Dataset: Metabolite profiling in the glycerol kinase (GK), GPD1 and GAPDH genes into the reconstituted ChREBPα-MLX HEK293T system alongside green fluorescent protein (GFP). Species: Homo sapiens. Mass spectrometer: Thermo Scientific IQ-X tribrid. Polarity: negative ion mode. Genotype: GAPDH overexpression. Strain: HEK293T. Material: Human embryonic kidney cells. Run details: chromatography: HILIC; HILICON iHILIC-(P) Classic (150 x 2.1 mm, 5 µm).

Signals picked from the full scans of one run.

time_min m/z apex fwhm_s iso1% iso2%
2.87 444.203 1.2e4 12 - -
2.87 155.035 1.2e4 23 - -
2.90 322.077 5.7e4 20 15 -
2.90 266.084 2.7e4 9 - -
2.90 346.015 2.4e4 11 - -
2.90 321.080 1.5e4 19 - -
2.92 146.046 1.7e5 12 4 -
2.92 196.028 5.2e4 15 - -
2.92 89.022 4.9e4 8 - -
2.92 146.966 4.6e4 14 - -
2.92 165.041 1.8e4 11 - -
2.92 162.940 1.8e4 14 - -
2.95 316.739 1.7e4 11 - -
2.95 231.068 1.3e4 21 - -
3.10 227.067 5.9e4 11 11 -
3.15 111.020 1.1e5 9 - -
3.18 187.031 3.5e4 12 - -
3.23 76.970 4.7e4 12 - -
3.23 179.035 1.2e4 10 - -
3.28 257.077 1.4e4 9 - -
3.30 89.020 1.2e5 16 - -
3.30 186.049 2.6e4 18 - -
3.38 101.061 6.0e4 21 - -
3.47 316.120 1.1e5 43 14 -
3.50 250.995 6.3e4 7 - -
3.50 475.169 2.4e4 28 31 -
3.50 91.031 2.1e4 19 - -
3.50 199.805 1.5e4 22 - -
3.52 434.214 3.4e4 21 - -
3.52 459.195 2.3e4 23 - -
3.52 249.063 2.0e4 10 - -
3.55 437.213 8.6e4 28 26 -
3.55 115.021 6.5e4 56 - -
3.55 89.015 3.4e4 28 - -
3.55 315.124 3.0e4 35 - -
3.55 925.742 1.6e4 52 - -
3.55 447.138 1.5e4 22 - -
3.57 187.031 4.2e4 32 - -
3.57 197.808 3.1e4 28 - -
3.57 422.112 2.2e4 23 - -
3.57 186.035 1.2e4 22 - -
3.62 71.014 1.9e5 25 6 -
3.62 212.007 9.6e4 6 14 -
3.62 89.247 4.5e4 37 - -
3.62 223.008 4.3e4 29 - -
3.62 88.802 4.2e4 35 - -
3.62 250.995 2.8e4 7 - -
3.62 195.811 2.8e4 15 - -
3.62 294.035 2.2e4 20 - -
3.62 163.040 1.7e4 29 - -
3.62 188.049 1.7e4 17 - -
3.62 223.016 1.6e4 18 - -
3.64 72.993 1.3e4 34 - -
3.67 187.034 3.6e4 6 - -
3.67 279.068 2.0e4 35 - -
3.69 288.089 4.4e4 61 - -
3.72 255.088 1.7e4 18 - -
3.72 192.998 1.4e4 59 - -
3.74 89.034 5.0e4 15 - -
3.77 187.047 1.0e5 29 - -
3.77 287.093 1.5e4 35 - -
3.77 89.048 1.3e4 29 - -
3.79 187.049 1.1e5 45 - -
3.79 169.062 3.5e4 17 - -
3.79 222.011 2.4e4 34 - -
3.79 300.112 2.2e4 20 - -
3.82 342.833 3.0e4 17 - -
3.82 217.012 2.2e4 20 - -
3.82 270.975 2.0e4 16 - -
3.82 188.920 1.7e4 17 - -
3.84 187.050 1.1e5 10 - -
3.84 356.121 1.4e4 34 - -
3.86 187.052 4.5e4 7 - -
3.86 201.038 2.2e4 28 - -
3.86 114.024 1.9e4 48 - -
3.89 116.035 1.6e5 6 - -
3.89 74.025 1.5e5 6 - -
3.89 452.170 1.4e5 9 14 -
3.89 258.079 1.3e5 4 - -
3.89 172.061 7.8e4 4 - -
3.89 133.050 6.3e4 4 - -
3.89 222.015 4.6e4 29 - -
3.89 298.989 4.3e4 32 - -
3.89 130.051 4.0e4 9 - -
3.89 144.066 3.9e4 6 - -
3.89 259.119 2.9e4 4 - -
3.89 185.056 1.5e4 14 - -
3.89 178.018 1.2e4 13 - -
3.89 146.013 1.1e4 13 - -
3.91 217.052 1.9e5 4 - -
3.91 288.120 7.7e4 4 - -
3.91 215.129 6.1e4 4 - -
3.91 89.017 5.9e4 22 - -
3.91 139.051 5.5e4 4 - -
3.91 344.146 5.2e4 7 - -
3.91 222.044 4.7e4 4 - -
3.91 112.040 4.4e4 14 - -
3.91 144.030 3.5e4 6 - -
3.91 149.045 3.2e4 4 - -
3.91 163.061 3.2e4 7 - -
3.91 117.056 2.9e4 10 - -
3.91 203.092 2.0e4 6 - -
3.91 257.139 1.8e4 4 - -
3.91 107.061 1.6e4 6 - -
3.91 339.101 1.2e4 4 - -
3.94 162.023 9.3e4 6 - -
3.94 189.057 7.3e4 9 - -
3.94 87.045 5.6e4 7 - -
3.94 331.054 3.4e4 4 - -
3.94 159.030 1.9e4 6 - -
3.94 147.043 1.5e4 6 - -
3.94 168.028 1.4e4 6 - -
3.94 161.009 1.2e4 6 - -
3.96 217.083 1.9e5 8 7 3
3.96 235.039 8.7e4 8 - -
3.96 134.047 8.5e4 27 - -
3.96 131.010 3.8e4 5 - -
3.96 315.080 2.6e4 6 - -
3.96 184.001 2.4e4 6 - -
3.96 187.072 2.1e4 7 - -
3.96 327.167 1.3e4 11 - -
3.99 91.040 9.4e4 9 - -
3.99 420.198 4.8e4 12 21 -
3.99 206.082 4.4e4 8 12 -
3.99 257.066 2.2e4 11 - -
3.99 239.140 1.2e4 36 - -
4.01 155.010 1.3e5 8 6 -
4.01 175.061 1.2e5 14 9 -
4.01 229.083 1.1e5 9 11 -
4.01 111.020 9.9e4 9 - -
4.01 266.103 3.6e4 9 16 -
4.01 282.134 2.7e4 8 - -
4.01 295.807 2.3e4 82 - -
4.01 318.130 1.7e4 9 - -
4.01 251.059 1.5e4 8 - -
4.01 193.071 1.2e4 11 - -
4.01 117.036 1.2e4 14 - -
4.04 116.017 3.7e4 9 - -
4.04 255.233 3.4e4 108 - -
4.04 160.007 1.7e4 11 - -
4.04 215.103 1.3e4 27 - -
4.04 146.028 1.2e4 12 - -
4.04 194.905 1.2e4 9 - -
4.04 343.096 1.2e4 8 - -
4.06 292.140 1.5e5 9 12 -
4.06 172.098 6.0e4 9 10 -
4.06 116.959 3.5e4 17 - -
4.06 145.014 3.2e4 9 - -
4.06 309.112 2.3e4 11 16 -
4.06 283.264 1.9e4 98 20 -
4.06 172.958 1.6e4 14 - -
4.06 248.150 1.1e4 8 - -
4.06 444.129 1.1e4 6 - -
4.09 185.082 4.1e4 9 11 -
4.09 96.977 1.4e4 14 - -
4.12 76.970 1.0e5 17 - -
4.12 275.047 5.1e4 8 - -
4.12 259.073 3.6e4 8 - -
4.12 174.077 2.2e4 9 - -
4.12 172.991 1.7e4 8 - -
4.14 170.997 2.2e4 14 - -
4.14 251.078 2.1e4 12 - -
4.14 243.062 1.8e4 11 - -
4.14 564.222 1.4e4 12 - -
4.17 513.145 1.2e5 22 21 17
4.17 497.172 9.1e4 24 20 9
4.17 481.160 4.0e4 9 29 -
4.17 448.179 3.1e4 25 - -
4.17 467.181 1.2e4 6 - -
4.19 237.077 4.5e4 33 - -
4.19 372.104 1.8e4 9 - -
4.19 568.228 1.3e4 13 - -
4.19 109.041 1.3e4 6 - -
4.22 135.945 3.9e4 85 - -
4.22 79.957 1.9e4 15 - -
4.22 101.061 1.7e4 79 - -
4.22 164.058 1.7e4 15 - -
4.22 157.123 1.4e4 85 - -
4.22 122.976 1.3e4 32 - -
4.24 295.034 1.9e5 9 11 6
4.24 87.009 1.4e5 10 - -
4.24 265.148 1.1e5 16 17 -
4.24 84.045 1.0e5 6 - -
4.24 114.056 8.4e4 62 - -
4.24 85.004 6.0e4 13 - -
4.24 71.014 5.6e4 7 - -
4.24 128.419 5.3e4 7 - -
4.24 95.980 5.3e4 68 - -
4.24 127.652 4.8e4 7 - -
4.24 96.009 4.2e4 50 - -
4.24 80.965 4.1e4 16 - -
4.24 103.015 4.1e4 6 - -
4.24 101.024 3.4e4 12 - -
4.24 96.977 2.9e4 16 - -
4.24 85.029 2.9e4 9 - -
4.24 98.967 2.5e4 9 - -
4.24 149.994 2.3e4 68 - -
4.24 137.940 2.0e4 29 - -
4.24 374.120 1.9e4 7 - -
4.24 140.072 1.6e4 67 - -
